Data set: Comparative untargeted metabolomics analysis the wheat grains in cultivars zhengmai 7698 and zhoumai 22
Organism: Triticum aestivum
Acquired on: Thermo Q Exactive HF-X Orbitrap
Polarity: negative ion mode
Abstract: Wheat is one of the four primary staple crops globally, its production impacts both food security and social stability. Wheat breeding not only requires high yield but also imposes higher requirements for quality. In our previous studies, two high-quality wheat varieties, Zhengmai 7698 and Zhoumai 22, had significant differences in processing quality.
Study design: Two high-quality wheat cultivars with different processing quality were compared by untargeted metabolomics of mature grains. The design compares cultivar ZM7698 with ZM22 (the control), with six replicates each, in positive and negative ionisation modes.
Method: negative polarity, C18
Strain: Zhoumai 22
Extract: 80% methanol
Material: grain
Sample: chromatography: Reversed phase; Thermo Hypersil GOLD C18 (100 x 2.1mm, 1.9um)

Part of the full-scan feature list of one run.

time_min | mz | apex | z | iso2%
9.86 | 367.2853 | 1.4e6 | - | -
9.87 | 387.2906 | 8.3e6 | 1 | -
9.87 | 455.3166 | 7.5e6 | 1 | -
9.87 | 362.9408 | 2.3e6 | - | -
9.87 | 725.8768 | 2.2e6 | - | -
9.87 | 578.8692 | 2.2e6 | - | -
9.87 | 714.8465 | 2.1e6 | - | -
9.87 | 411.3266 | 2.0e6 | - | -
9.87 | 417.3382 | 1.7e6 | - | -
9.87 | 463.3428 | 1.7e6 | - | -
9.87 | 353.3059 | 1.6e6 | - | -
9.88 | 792.8609 | 8.3e6 | 1 | -
9.88 | 514.8933 | 6.7e6 | - | -
9.88 | 619.2481 | 5.4e6 | - | -
9.88 | 687.2356 | 3.5e6 | 1 | -
9.88 | 343.2651 | 3.4e6 | - | -
9.88 | 718.8558 | 3.4e6 | 1 | -
9.88 | 755.2232 | 2.7e6 | 1 | -
9.88 | 823.2105 | 1.7e6 | - | -
9.88 | 690.8800 | 1.6e6 | - | -
9.88 | 996.8226 | 1.4e6 | - | -
9.88 | 553.4960 | 1.3e6 | - | -
9.89 | 401.2908 | 8.2e6 | 1 | -
9.89 | 442.8943 | 2.3e6 | - | -
9.89 | 546.2818 | 1.8e6 | - | -
9.89 | 609.5582 | 1.5e6 | - | -
9.89 | 758.8673 | 1.4e6 | - | -
9.89 | 439.2078 | 1.4e6 | - | -
9.90 | 371.2204 | 8.3e6 | 1 | -
9.90 | 165.0400 | 6.2e6 | - | -
9.90 | 329.2698 | 3.0e6 | - | -
9.92 | 378.9184 | 8.1e6 | - | -
9.92 | 443.3168 | 7.1e6 | 1 | -
9.92 | 149.0086 | 3.2e6 | - | -
9.92 | 313.0788 | 2.1e6 | - | -
9.92 | 297.0470 | 1.7e6 | - | -
9.92 | 426.9234 | 1.7e6 | - | -
9.92 | 630.8861 | 1.6e6 | - | -
9.92 | 294.9533 | 1.4e6 | - | -
9.92 | 698.8731 | 1.3e6 | - | -
9.93 | 465.3407 | 2.7e6 | - | -
9.93 | 239.0596 | 2.6e6 | - | -
9.93 | 435.2519 | 1.6e6 | - | -
9.93 | 562.8988 | 1.4e6 | - | -
9.93 | 493.3725 | 1.3e6 | - | -
9.93 | 354.3013 | 6.4e6 | 1 | -
9.93 | 309.2050 | 4.1e6 | 1 | -
9.93 | 411.3484 | 3.9e6 | 1 | -
9.93 | 306.9191 | 3.2e6 | - | -
9.93 | 374.9068 | 2.1e6 | - | -
9.93 | 513.1673 | 1.6e6 | - | -
9.93 | 409.3325 | 1.5e6 | - | -
9.93 | 454.9274 | 1.5e6 | - | -
9.93 | 710.6306 | 1.5e6 | - | -
9.94 | 457.2962 | 6.4e6 | - | -
9.94 | 664.6253 | 1.9e6 | - | -
9.94 | 701.4846 | 1.5e6 | 1 | -
9.95 | 755.1457 | 6.4e6 | 1 | -
9.95 | 823.1334 | 4.5e6 | 1 | -
9.95 | 891.1202 | 2.9e6 | - | -
9.95 | 959.1076 | 1.6e6 | - | -
9.95 | 681.1409 | 1.3e6 | - | -
9.96 | 687.1579 | 9.3e6 | 1 | -
9.96 | 419.3530 | 3.6e6 | 1 | -
9.96 | 1057.3674 | 2.1e6 | 1 | -
9.96 | 613.1533 | 2.0e6 | - | -
9.96 | 545.1663 | 1.9e6 | - | -
9.96 | 990.3830 | 1.6e6 | - | -
9.97 | 409.1909 | 7.6e6 | 1 | -
9.97 | 680.6204 | 6.9e6 | 1 | 16
9.97 | 668.6202 | 4.4e6 | - | -
9.97 | 921.3933 | 4.1e6 | 1 | -
9.97 | 425.2705 | 3.5e6 | 1 | -
9.97 | 888.6792 | 1.9e6 | - | -
9.98 | 853.4055 | 7.3e6 | 1 | 14
9.98 | 429.3009 | 5.3e6 | 1 | -
9.98 | 278.9914 | 3.3e6 | - | -
9.98 | 1050.8561 | 3.1e6 | 1 | -
9.98 | 1155.6274 | 3.0e6 | 1 | -
9.98 | 221.7128 | 2.7e6 | - | -
9.98 | 477.1782 | 2.7e6 | 1 | -
9.98 | 642.3958 | 1.7e6 | 1 | -
9.98 | 393.2134 | 1.7e6 | 1 | -
9.98 | 278.7771 | 1.6e6 | - | -
9.98 | 541.1546 | 1.6e6 | - | -
9.98 | 460.3154 | 1.5e6 | - | -
9.98 | 1064.8233 | 1.3e6 | 1 | -
9.99 | 455.3169 | 8.5e6 | 1 | -
9.99 | 325.2749 | 5.3e6 | 1 | -
9.99 | 1087.6400 | 5.2e6 | 1 | 22
9.99 | 643.4264 | 3.6e6 | 1 | -
9.99 | 678.6048 | 2.7e6 | 1 | -
9.99 | 280.1475 | 2.5e6 | - | -
9.99 | 283.2284 | 2.1e6 | - | -
9.99 | 1390.8648 | 1.8e6 | 1 | -
9.99 | 529.3748 | 1.8e6 | - | -
9.99 | 300.9915 | 1.6e6 | - | -
9.99 | 801.5736 | 1.6e6 | - | -
9.99 | 1062.8085 | 1.6e6 | 1 | -
9.99 | 367.2466 | 1.5e6 | - | -
9.99 | 413.1981 | 1.4e6 | - | -
9.99 | 364.2110 | 1.3e6 | - | -
10.00 | 1253.8859 | 6.3e6 | 1 | 30
10.00 | 1185.8998 | 4.2e6 | 1 | 30
10.00 | 1321.8738 | 4.0e6 | 1 | 45
10.00 | 553.2700 | 2.0e6 | 1 | -
10.00 | 1122.9134 | 1.9e6 | 1 | 37
10.00 | 1008.7364 | 1.7e6 | - | -
10.00 | 945.6488 | 1.6e6 | - | -
10.00 | 355.2858 | 1.3e6 | - | -
10.00 | 779.4008 | 1.3e6 | 1 | -
10.01 | 815.7622 | 8.8e6 | 1 | 19
10.01 | 337.1920 | 4.9e6 | 1 | 30
10.01 | 814.6420 | 3.6e6 | 1 | -
10.01 | 711.4140 | 2.4e6 | 1 | -
10.01 | 535.5212 | 2.1e6 | 1 | -
10.01 | 669.6237 | 2.0e6 | 1 | -
10.01 | 669.3290 | 1.5e6 | 1 | -
10.01 | 497.3641 | 1.4e6 | - | -
10.01 | 293.2125 | 1.4e6 | - | -
10.02 | 401.2908 | 3.1e6 | 1 | -
10.02 | 367.3220 | 2.6e6 | - | -
10.02 | 635.5264 | 2.3e6 | 1 | -
10.02 | 1389.8592 | 2.3e6 | - | -
10.02 | 787.4244 | 1.7e6 | - | -
10.02 | 280.1527 | 1.5e6 | - | -
10.03 | 571.4981 | 3.2e6 | 1 | 30
10.03 | 788.5094 | 1.8e6 | 1 | -
10.03 | 473.1666 | 1.4e6 | - | -
10.03 | 339.2539 | 1.3e6 | - | -
10.03 | 673.4824 | 1.3e6 | 1 | -
10.04 | 405.1790 | 1.7e6 | - | -
10.04 | 725.3789 | 1.4e6 | 1 | -
10.05 | 1135.7404 | 2.6e6 | 1 | 61
10.05 | 1223.6140 | 1.6e6 | - | -
10.06 | 1007.5904 | 3.4e6 | 1 | 19
10.06 | 989.3796 | 2.4e6 | - | -
10.06 | 1203.7280 | 1.9e6 | 1 | 49
10.07 | 755.1459 | 5.1e6 | - | -
10.07 | 425.2576 | 2.7e6 | - | -
10.08 | 823.1332 | 3.9e6 | - | -
10.08 | 313.2751 | 3.4e6 | 1 | -
10.10 | 554.3466 | 3.4e6 | 1 | -
10.10 | 783.4999 | 2.9e6 | 1 | -
10.10 | 329.2487 | 2.7e6 | 1 | -
10.10 | 494.3255 | 2.1e6 | 1 | -
10.13 | 378.9185 | 5.5e6 | - | -
10.13 | 665.2923 | 1.7e6 | 1 | -
10.13 | 532.3413 | 1.4e6 | - | -
10.14 | 446.9060 | 4.0e6 | - | -
10.14 | 521.9137 | 3.0e6 | - | -
10.14 | 592.3627 | 2.9e6 | - | -
10.14 | 850.4835 | 2.0e6 | 1 | -
10.14 | 718.8559 | 2.0e6 | - | -
10.14 | 799.5594 | 1.9e6 | 1 | -
10.14 | 485.3482 | 1.5e6 | 1 | -
10.15 | 1037.4816 | 5.6e6 | 1 | -
10.15 | 831.5962 | 5.0e6 | 1 | 36
10.15 | 970.4975 | 3.5e6 | - | -
10.15 | 833.5542 | 3.2e6 | - | -
10.15 | 918.4694 | 1.6e6 | - | -
10.16 | 368.3168 | 4.4e6 | 1 | -
10.16 | 267.2329 | 2.8e6 | 1 | -
10.16 | 510.8815 | 2.5e6 | - | -
10.16 | 548.2976 | 1.9e6 | 1 | -
10.16 | 335.2204 | 1.6e6 | - | -
10.16 | 380.3169 | 1.5e6 | - | -
10.16 | 833.4260 | 1.4e6 | 1 | -
10.16 | 402.3013 | 1.4e6 | 1 | -
10.17 | 480.3096 | 9.3e6 | 1 | 5
10.17 | 473.3273 | 4.6e6 | 1 | -
10.18 | 369.2799 | 7.2e6 | 1 | -
10.18 | 503.2395 | 2.2e6 | - | -
10.18 | 439.2853 | 1.5e6 | - | -
10.19 | 969.4939 | 7.3e6 | - | -
10.19 | 514.8934 | 4.2e6 | - | -
10.19 | 1105.4687 | 3.4e6 | 1 | 39
10.19 | 971.5062 | 2.8e6 | - | -
10.19 | 341.3061 | 2.5e6 | 1 | -
10.19 | 1173.4559 | 2.3e6 | - | -
10.19 | 398.9686 | 1.3e6 | - | -
10.20 | 369.3003 | 1.4e6 | - | -
10.22 | 327.2905 | 4.3e6 | 1 | -
10.23 | 1241.4422 | 1.6e6 | 1 | -
10.23 | 646.8574 | 1.6e6 | - | -
10.23 | 313.2387 | 1.5e6 | - | -
10.23 | 395.2780 | 1.3e6 | - | -
10.24 | 621.4377 | 6.7e6 | 1 | 13
10.24 | 457.3326 | 4.8e6 | 1 | -
10.24 | 589.9015 | 2.8e6 | 1 | -
10.24 | 713.2520 | 1.7e6 | 1 | -
10.24 | 725.8771 | 1.5e6 | - | -
10.24 | 562.8987 | 1.4e6 | - | -
10.25 | 362.9409 | 1.4e6 | - | -
10.26 | 325.2749 | 4.6e6 | 1 | -
10.26 | 393.2625 | 1.3e6 | - | -
10.27 | 792.8610 | 6.5e6 | - | -
10.27 | 577.2764 | 6.3e6 | 1 | 9
10.27 | 121.0284 | 6.1e6 | - | -
10.27 | 860.8476 | 4.0e6 | - | -
10.27 | 582.8810 | 3.7e6 | - | -
10.27 | 397.3323 | 3.2e6 | 1 | -
10.27 | 453.9264 | 3.2e6 | - | -
10.27 | 650.8688 | 2.5e6 | 1 | -
10.27 | 928.8353 | 2.4e6 | 1 | -
10.27 | 770.5710 | 2.3e6 | 1 | -
10.27 | 645.2639 | 2.3e6 | 1 | -
10.27 | 578.8692 | 2.2e6 | - | -
10.27 | 833.6116 | 1.5e6 | 1 | -
10.27 | 758.8673 | 1.3e6 | - | -
10.27 | 898.5799 | 1.3e6 | 1 | -
10.27 | 522.9148 | 1.3e6 | - | -
10.27 | 669.4511 | 1.3e6 | - | -
10.28 | 657.8889 | 2.0e6 | - | -
10.29 | 283.1105 | 9.8e6 | 1 | -
10.29 | 329.2487 | 4.7e6 | 1 | -
10.29 | 996.8232 | 1.5e6 | - | -
10.29 | 426.9233 | 1.4e6 | - | -
10.29 | 397.2364 | 1.4e6 | - | -
10.30 | 806.4964 | 5.4e6 | 1 | -
10.31 | 305.2487 | 4.1e6 | 1 | -
10.31 | 568.3618 | 2.8e6 | 1 | -
10.31 | 443.3169 | 2.8e6 | 1 | -
10.31 | 567.3519 | 2.6e6 | - | -
10.31 | 874.4842 | 1.7e6 | - | -
10.32 | 499.3644 | 7.8e6 | 1 | 6
10.32 | 343.2855 | 4.1e6 | 1 | -
10.32 | 367.2467 | 3.6e6 | 1 | -
10.34 | 355.3220 | 2.0e6 | 1 | -
10.34 | 551.3360 | 1.3e6 | 1 | -
10.34 | 664.1611 | 2.0e6 | - | -
10.34 | 521.1659 | 1.4e6 | - | -
10.34 | 589.1535 | 1.4e6 | - | -
10.35 | 423.2520 | 2.5e6 | - | -
10.35 | 711.5060 | 1.5e6 | - | -
10.36 | 419.3533 | 3.2e6 | 1 | -
10.36 | 453.1788 | 2.0e6 | - | -
10.36 | 394.3328 | 1.8e6 | 1 | -
10.36 | 874.3973 | 1.7e6 | 1 | -
10.36 | 791.7621 | 1.5e6 | 1 | -
10.37 | 355.1584 | 8.8e6 | 1 | -
10.37 | 805.4057 | 5.9e6 | 1 | 13
10.37 | 385.1910 | 5.6e6 | 1 | -
10.37 | 301.2385 | 5.5e6 | 1 | -
10.37 | 457.3327 | 5.2e6 | 1 | -
10.37 | 879.6658 | 5.1e6 | 1 | 16
10.37 | 1015.6403 | 4.0e6 | 1 | 15
10.37 | 811.6784 | 2.9e6 | 1 | 21
10.37 | 1083.6274 | 2.6e6 | 1 | 16
10.37 | 313.1919 | 2.3e6 | 1 | 35
10.37 | 595.4260 | 2.2e6 | 1 | -
10.37 | 1225.8744 | 1.8e6 | 1 | 29
10.37 | 511.4736 | 1.7e6 | - | -
10.37 | 1151.6146 | 1.5e6 | 1 | -
10.38 | 680.6206 | 9.9e6 | 1 | 12
10.38 | 947.6530 | 5.5e6 | 1 | 18
10.38 | 1157.8869 | 1.8e6 | 1 | 25
10.38 | 788.5099 | 1.5e6 | 1 | -
10.38 | 1293.8622 | 1.4e6 | 1 | -
10.38 | 413.3427 | 1.3e6 | 1 | -
10.38 | 1219.6024 | 1.3e6 | - | -
10.39 | 431.3895 | 7.5e6 | 1 | 6
10.39 | 726.6263 | 1.7e6 | 1 | -
10.39 | 381.3376 | 1.4e6 | - | -
10.40 | 579.3308 | 5.7e6 | 1 | 6
10.40 | 873.3932 | 4.1e6 | - | -
10.40 | 524.2996 | 2.8e6 | 1 | -
10.40 | 601.3133 | 1.7e6 | 1 | -
10.40 | 1111.7410 | 1.3e6 | 1 | 42
10.41 | 345.2799 | 5.5e6 | 1 | -
10.41 | 941.3808 | 2.6e6 | 1 | 18
10.41 | 1009.3671 | 1.9e6 | - | -
10.41 | 1179.7278 | 1.3e6 | 1 | -
10.42 | 663.1577 | 7.9e6 | - | -
10.43 | 731.1452 | 5.6e6 | 1 | -
10.43 | 341.3062 | 2.4e6 | 1 | -
10.44 | 799.1331 | 4.8e6 | - | -
10.44 | 867.1205 | 2.4e6 | 1 | -
10.44 | 935.1126 | 1.5e6 | 1 | -
10.45 | 741.5271 | 4.0e6 | - | -
10.45 | 425.3067 | 2.1e6 | 1 | -
10.46 | 423.2909 | 2.6e6 | 1 | -
10.46 | 725.3905 | 1.5e6 | 1 | -
10.47 | 712.4930 | 6.6e6 | - | -
10.47 | 355.3219 | 6.2e6 | 1 | -
10.47 | 152.9949 | 1.8e6 | - | -
10.47 | 757.4148 | 1.6e6 | 1 | -
10.47 | 423.3095 | 1.6e6 | 1 | -
10.48 | 527.2009 | 5.3e6 | 1 | -
10.48 | 969.4940 | 5.2e6 | 1 | 29
10.48 | 899.4913 | 2.7e6 | - | -
10.48 | 1105.4692 | 2.5e6 | 1 | -
10.48 | 113.9878 | 1.7e6 | - | -
10.48 | 1173.4555 | 1.5e6 | - | -
10.48 | 967.4797 | 1.3e6 | 1 | -
10.49 | 595.1905 | 3.4e6 | 1 | -
10.50 | 1037.4819 | 3.9e6 | 1 | -
10.50 | 713.4964 | 3.4e6 | - | -
10.50 | 389.3064 | 3.4e6 | 1 | -
10.50 | 663.1788 | 2.4e6 | 1 | -
10.50 | 646.8574 | 2.1e6 | - | -
10.50 | 718.8563 | 1.7e6 | 1 | -
10.50 | 996.8243 | 1.4e6 | - | -
10.50 | 630.8865 | 1.3e6 | - | -
10.51 | 321.2106 | 7.3e6 | 1 | -
10.51 | 403.3067 | 3.3e6 | 1 | -
10.51 | 928.8357 | 3.1e6 | 1 | -
10.51 | 650.8691 | 2.2e6 | 1 | -
10.52 | 165.0401 | 9.0e6 | 1 | 6
10.52 | 313.0789 | 1.5e6 | - | -
10.52 | 900.4944 | 1.3e6 | - | -
10.53 | 149.0086 | 5.2e6 | - | -
10.53 | 847.4977 | 1.3e6 | 1 | -
10.55 | 443.2476 | 5.9e6 | 1 | 9
10.55 | 636.3505 | 1.9e6 | 1 | -
10.55 | 743.5441 | 1.9e6 | - | -
10.56 | 325.2749 | 8.4e6 | 1 | -
10.56 | 508.3409 | 5.9e6 | 1 | 6
10.56 | 393.2623 | 2.1e6 | 1 | -
10.56 | 359.1536 | 1.3e6 | - | -
10.57 | 541.2703 | 2.6e6 | 1 | -
10.57 | 112.9822 | 1.8e6 | - | -
10.57 | 479.1943 | 1.8e6 | - | -
10.58 | 327.2542 | 5.2e6 | 1 | -
10.58 | 381.1741 | 4.7e6 | 1 | -
10.58 | 1025.7002 | 2.6e6 | 1 | 21
10.59 | 653.4746 | 1.0e7 | 1 | 10
10.59 | 721.4623 | 8.4e6 | 1 | 12
10.59 | 789.4496 | 7.1e6 | 1 | 11
10.59 | 857.4370 | 4.5e6 | 1 | 14
10.59 | 411.2066 | 4.0e6 | 1 | -
10.59 | 925.4249 | 3.6e6 | 1 | 16
10.59 | 331.2644 | 3.3e6 | 1 | -
10.59 | 993.4115 | 2.6e6 | 1 | 17
10.59 | 1061.3996 | 2.2e6 | 1 | -
10.59 | 1093.6867 | 2.1e6 | 1 | 19
10.59 | 1137.7561 | 2.1e6 | 1 | 37
10.59 | 957.7108 | 2.1e6 | 1 | -
10.59 | 1205.7446 | 1.5e6 | 1 | 36
10.59 | 1129.3854 | 1.4e6 | 1 | -
10.59 | 1161.6746 | 1.4e6 | 1 | -
10.60 | 563.3360 | 2.2e6 | - | -
10.60 | 339.2077 | 2.1e6 | 1 | 35
10.61 | 757.1616 | 6.3e6 | 1 | -
10.62 | 689.1738 | 8.7e6 | 1 | -
10.62 | 825.1495 | 5.4e6 | 1 | -
10.62 | 893.1368 | 3.0e6 | - | -
10.62 | 395.3532 | 2.4e6 | 1 | -
10.62 | 407.2478 | 1.4e6 | 1 | -
10.62 | 547.1821 | 1.4e6 | - | -
10.62 | 615.1697 | 1.3e6 | - | -
10.64 | 961.1232 | 1.6e6 | 1 | -
10.67 | 415.3220 | 9.8e6 | 1 | -
10.67 | 371.2956 | 2.9e6 | 1 | -
10.67 | 461.3638 | 1.5e6 | 1 | -
10.69 | 521.9138 | 3.9e6 | - | -
10.69 | 269.2487 | 3.6e6 | 1 | -
10.69 | 393.2779 | 1.7e6 | - | -
10.69 | 590.9027 | 1.7e6 | - | -
10.72 | 131.9433 | 2.4e6 | - | -
10.73 | 591.4423 | 8.2e6 | 1 | 11
10.73 | 374.9067 | 2.9e6 | - | -
10.73 | 494.9112 | 1.6e6 | - | -
10.76 | 313.2751 | 3.9e6 | 1 | -
10.76 | 594.3784 | 2.8e6 | 1 | -
10.76 | 522.9148 | 1.7e6 | - | -
10.77 | 860.8482 | 6.9e6 | - | -
10.77 | 318.9521 | 2.0e6 | - | -
10.77 | 386.9398 | 1.5e6 | - | -
10.77 | 629.3852 | 1.5e6 | 1 | -
10.77 | 698.8734 | 1.3e6 | - | -
10.78 | 824.5462 | 3.3e6 | 1 | -
10.78 | 996.8232 | 2.7e6 | - | -
10.78 | 1173.4562 | 1.4e6 | 1 | 28
10.79 | 1105.4690 | 2.0e6 | - | -
10.81 | 316.9391 | 1.3e6 | - | -
10.83 | 269.2487 | 4.2e6 | 1 | -
10.83 | 337.2362 | 2.9e6 | 1 | -
10.83 | 541.1988 | 1.4e6 | - | -
10.84 | 1038.4856 | 1.5e6 | - | -
10.84 | 307.2644 | 4.8e6 | 1 | -
10.84 | 375.2517 | 1.6e6 | 1 | -
10.86 | 327.2905 | 2.7e6 | 1 | -
10.89 | 385.9389 | 3.8e6 | - | -
10.89 | 690.8797 | 2.3e6 | - | -
10.89 | 826.8551 | 2.2e6 | - | -
10.89 | 700.4932 | 1.9e6 | 1 | -
10.90 | 317.9513 | 4.5e6 | - | -
10.90 | 630.8864 | 1.6e6 | - | -
10.91 | 771.5193 | 5.2e6 | 1 | -
10.91 | 249.9638 | 3.1e6 | - | -
10.91 | 1037.4818 | 3.0e6 | - | -
10.91 | 1064.8106 | 1.6e6 | - | -
10.91 | 308.9160 | 1.5e6 | - | -
10.92 | 928.8358 | 4.3e6 | - | -
10.92 | 813.4912 | 4.1e6 | 1 | -
10.92 | 578.8693 | 3.1e6 | - | -
10.92 | 793.8645 | 1.9e6 | - | -
10.92 | 562.8989 | 1.7e6 | - | -
10.92 | 881.4774 | 1.6e6 | 1 | -
